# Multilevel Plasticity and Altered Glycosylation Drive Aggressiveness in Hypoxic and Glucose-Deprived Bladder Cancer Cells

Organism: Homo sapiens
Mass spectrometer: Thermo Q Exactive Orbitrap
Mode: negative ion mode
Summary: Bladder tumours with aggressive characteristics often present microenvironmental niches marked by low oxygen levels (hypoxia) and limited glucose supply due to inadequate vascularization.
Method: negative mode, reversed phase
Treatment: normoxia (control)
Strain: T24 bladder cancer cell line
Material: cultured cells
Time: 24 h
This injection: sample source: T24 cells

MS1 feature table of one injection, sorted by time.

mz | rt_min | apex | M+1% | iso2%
193.959 | 7.07 | 4.8e4 | - | -
321.906 | 7.10 | 4.8e5 | - | -
372.903 | 7.10 | 1.8e5 | - | -
315.255 | 7.10 | 1.1e5 | - | -
165.040 | 7.10 | 6.0e4 | - | -
278.908 | 7.12 | 9.2e4 | - | -
171.834 | 7.12 | 5.9e4 | - | -
190.858 | 7.14 | 2.7e5 | - | -
449.849 | 7.14 | 8.7e4 | - | -
182.985 | 7.14 | 8.3e4 | - | -
175.951 | 7.14 | 6.1e4 | - | -
233.809 | 7.14 | 5.7e4 | - | -
422.885 | 7.14 | 5.0e4 | - | -
193.950 | 7.14 | 4.9e4 | - | -
500.280 | 7.16 | 3.1e5 | - | -
524.280 | 7.16 | 2.3e5 | - | -
564.333 | 7.16 | 1.8e5 | - | -
526.317 | 7.18 | 1.7e5 | - | -
600.309 | 7.18 | 1.4e5 | - | -
538.338 | 7.18 | 8.5e4 | - | -
263.878 | 7.18 | 6.8e4 | - | -
375.817 | 7.18 | 5.9e4 | - | -
216.886 | 7.18 | 5.8e4 | - | -
175.873 | 7.18 | 5.4e4 | - | -
243.197 | 7.21 | 3.2e5 | - | -
144.102 | 7.21 | 1.8e5 | - | -
327.255 | 7.21 | 1.5e5 | - | -
188.093 | 7.21 | 1.5e5 | - | -
424.345 | 7.21 | 1.3e5 | - | -
616.282 | 7.21 | 1.1e5 | - | -
187.874 | 7.21 | 8.7e4 | - | -
293.177 | 7.21 | 7.3e4 | - | -
211.134 | 7.21 | 4.7e4 | - | -
357.827 | 7.21 | 4.5e4 | - | -
215.165 | 7.23 | 1.0e5 | - | -
285.208 | 7.23 | 1.0e5 | - | -
194.956 | 7.23 | 6.6e4 | - | -
280.906 | 7.23 | 6.0e4 | - | -
146.971 | 7.23 | 4.6e4 | - | -
117.019 | 7.23 | 4.5e4 | - | -
392.935 | 7.23 | 4.4e4 | - | -
241.218 | 7.25 | 6.1e4 | - | -
176.960 | 7.27 | 1.7e5 | - | -
175.968 | 7.29 | 5.8e5 | - | -
393.251 | 7.29 | 5.6e5 | 22 | -
181.917 | 7.29 | 5.0e5 | 16 | -
174.970 | 7.29 | 7.5e4 | - | -
356.977 | 7.29 | 5.0e4 | - | -
476.280 | 7.32 | 3.5e5 | - | -
293.141 | 7.32 | 2.9e5 | - | -
269.213 | 7.32 | 2.9e5 | - | -
97.011 | 7.32 | 1.5e5 | - | -
174.948 | 7.32 | 1.1e5 | - | -
612.333 | 7.36 | 2.2e5 | - | -
315.255 | 7.36 | 1.8e5 | - | -
318.088 | 7.36 | 1.7e5 | - | -
187.853 | 7.36 | 1.1e5 | - | -
293.213 | 7.36 | 9.2e4 | - | -
175.018 | 7.36 | 5.3e4 | - | -
214.897 | 7.36 | 5.0e4 | - | -
161.948 | 7.36 | 4.6e4 | - | -
313.080 | 7.38 | 6.7e5 | - | -
229.145 | 7.38 | 6.0e5 | - | -
564.333 | 7.38 | 5.2e5 | 26 | -
317.070 | 7.38 | 3.6e5 | - | -
286.977 | 7.38 | 2.1e5 | - | -
431.056 | 7.38 | 1.8e5 | - | -
316.073 | 7.38 | 1.7e5 | - | -
285.120 | 7.38 | 1.6e5 | - | -
279.161 | 7.38 | 1.5e5 | - | -
447.029 | 7.38 | 1.4e5 | - | -
324.032 | 7.38 | 1.4e5 | - | -
535.354 | 7.38 | 1.4e5 | - | -
315.076 | 7.38 | 1.2e5 | - | -
369.086 | 7.38 | 1.1e5 | - | -
297.013 | 7.38 | 9.0e4 | - | -
237.117 | 7.38 | 8.0e4 | - | -
245.895 | 7.38 | 6.4e4 | - | -
221.082 | 7.38 | 5.8e4 | - | -
588.333 | 7.40 | 3.5e5 | 34 | -
226.909 | 7.40 | 6.4e4 | - | -
173.885 | 7.40 | 4.5e4 | - | -
229.181 | 7.43 | 5.5e4 | - | -
187.792 | 7.43 | 5.1e4 | - | -
172.830 | 7.45 | 5.1e5 | 12 | -
510.322 | 7.45 | 3.6e5 | 30 | -
220.854 | 7.45 | 2.0e5 | - | -
317.213 | 7.45 | 1.2e5 | - | -
311.224 | 7.45 | 1.0e5 | - | -
233.809 | 7.47 | 5.4e4 | - | -
405.866 | 7.47 | 4.6e4 | - | -
464.280 | 7.49 | 1.7e5 | - | -
257.213 | 7.49 | 1.2e5 | - | -
422.269 | 7.49 | 1.0e5 | - | -
467.836 | 7.49 | 5.3e4 | - | -
452.280 | 7.51 | 5.5e5 | 26 | -
174.829 | 7.51 | 2.0e5 | - | -
138.859 | 7.51 | 1.3e5 | - | -
450.264 | 7.51 | 1.1e5 | - | -
310.932 | 7.51 | 7.6e4 | - | -
360.971 | 7.51 | 4.7e4 | - | -
337.893 | 7.51 | 4.5e4 | - | -
245.985 | 7.54 | 4.1e5 | - | -
152.902 | 7.54 | 2.3e5 | - | -
208.961 | 7.54 | 2.0e5 | - | -
733.553 | 7.54 | 5.9e4 | - | -
190.935 | 7.54 | 5.2e4 | - | -
318.907 | 7.54 | 5.0e4 | - | -
552.333 | 7.56 | 2.7e5 | - | -
183.914 | 7.56 | 1.9e5 | - | -
154.898 | 7.56 | 1.4e5 | - | -
187.870 | 7.56 | 8.7e4 | - | -
557.323 | 7.58 | 1.8e5 | - | -
530.304 | 7.58 | 1.6e5 | - | -
174.949 | 7.58 | 1.1e5 | - | -
185.082 | 7.58 | 5.5e4 | - | -
311.859 | 7.58 | 5.4e4 | - | -
117.019 | 7.58 | 5.3e4 | - | -
200.905 | 7.58 | 5.2e4 | - | -
168.920 | 7.58 | 4.6e4 | - | -
185.845 | 7.60 | 5.8e5 | - | -
353.896 | 7.60 | 5.1e4 | - | -
204.967 | 7.60 | 4.9e4 | - | -
130.965 | 7.60 | 4.2e4 | - | -
526.296 | 7.62 | 5.1e5 | - | -
294.887 | 7.62 | 2.4e5 | - | -
323.224 | 7.62 | 2.0e5 | - | -
187.842 | 7.62 | 1.2e5 | - | -
280.906 | 7.62 | 5.4e4 | - | -
356.977 | 7.62 | 4.8e4 | - | -
452.316 | 7.65 | 1.7e5 | - | -
239.914 | 7.65 | 1.6e5 | - | -
182.997 | 7.65 | 5.0e4 | - | -
122.975 | 7.65 | 5.0e4 | - | -
160.849 | 7.65 | 4.9e4 | - | -
193.950 | 7.65 | 4.5e4 | - | -
119.914 | 7.65 | 4.3e4 | - | -
614.348 | 7.67 | 1.4e5 | - | -
788.548 | 7.67 | 8.1e4 | - | -
191.843 | 7.67 | 6.5e4 | - | -
157.863 | 7.67 | 5.2e4 | - | -
406.951 | 7.67 | 4.3e4 | - | -
168.836 | 7.69 | 6.6e5 | - | -
338.896 | 7.69 | 1.1e5 | - | -
193.839 | 7.69 | 8.5e4 | - | -
353.871 | 7.69 | 5.4e4 | - | -
130.957 | 7.69 | 4.9e4 | - | -
293.213 | 7.71 | 1.7e5 | - | -
263.166 | 7.71 | 1.1e5 | - | -
165.836 | 7.71 | 7.3e4 | - | -
257.213 | 7.71 | 6.6e4 | - | -
885.553 | 7.71 | 6.4e4 | - | -
99.008 | 7.71 | 4.8e4 | - | -
344.958 | 7.71 | 4.6e4 | - | -
241.181 | 7.73 | 1.3e5 | - | -
520.268 | 7.73 | 8.7e4 | - | -
174.966 | 7.73 | 6.6e4 | - | -
764.527 | 7.73 | 6.5e4 | - | -
206.789 | 7.73 | 4.9e4 | - | -
130.050 | 7.73 | 4.2e4 | - | -
582.238 | 7.76 | 1.5e5 | - | -
720.541 | 7.76 | 1.4e5 | - | -
338.920 | 7.76 | 1.2e5 | - | -
187.873 | 7.76 | 9.2e4 | - | -
75.008 | 7.76 | 5.8e4 | - | -
167.937 | 7.76 | 5.0e4 | - | -
502.296 | 7.78 | 1.6e5 | - | -
243.161 | 7.78 | 9.9e4 | - | -
187.873 | 7.78 | 7.8e4 | - | -
174.943 | 7.78 | 7.3e4 | - | -
317.832 | 7.78 | 6.6e4 | - | -
175.951 | 7.78 | 5.3e4 | - | -
162.845 | 7.78 | 4.6e4 | - | -
146.024 | 7.80 | 5.8e4 | - | -
160.848 | 7.80 | 4.9e4 | - | -
670.291 | 7.82 | 3.4e5 | 33 | -
608.321 | 7.82 | 2.6e5 | - | -
480.311 | 7.82 | 1.9e5 | - | -
238.859 | 7.82 | 1.1e5 | - | -
685.267 | 7.82 | 1.0e5 | - | -
686.265 | 7.82 | 9.5e4 | - | -
182.980 | 7.82 | 7.8e4 | - | -
146.971 | 7.82 | 6.2e4 | - | -
160.835 | 7.82 | 5.6e4 | - | -
162.832 | 7.82 | 5.4e4 | - | -
827.567 | 7.82 | 4.5e4 | - | -
590.349 | 7.84 | 1.3e5 | - | -
180.923 | 7.84 | 1.1e5 | - | -
161.948 | 7.84 | 4.3e4 | - | -
193.950 | 7.86 | 4.4e4 | - | -
166.833 | 7.89 | 2.4e5 | - | -
255.197 | 7.89 | 1.2e5 | - | -
257.213 | 7.89 | 7.4e4 | - | -
315.114 | 7.89 | 7.0e4 | - | -
127.039 | 7.89 | 4.4e4 | - | -
115.076 | 7.91 | 8.5e4 | - | -
344.958 | 7.91 | 5.1e4 | - | -
767.520 | 7.91 | 4.3e4 | - | -
249.870 | 7.91 | 4.2e4 | - | -
696.307 | 7.93 | 8.3e4 | - | -
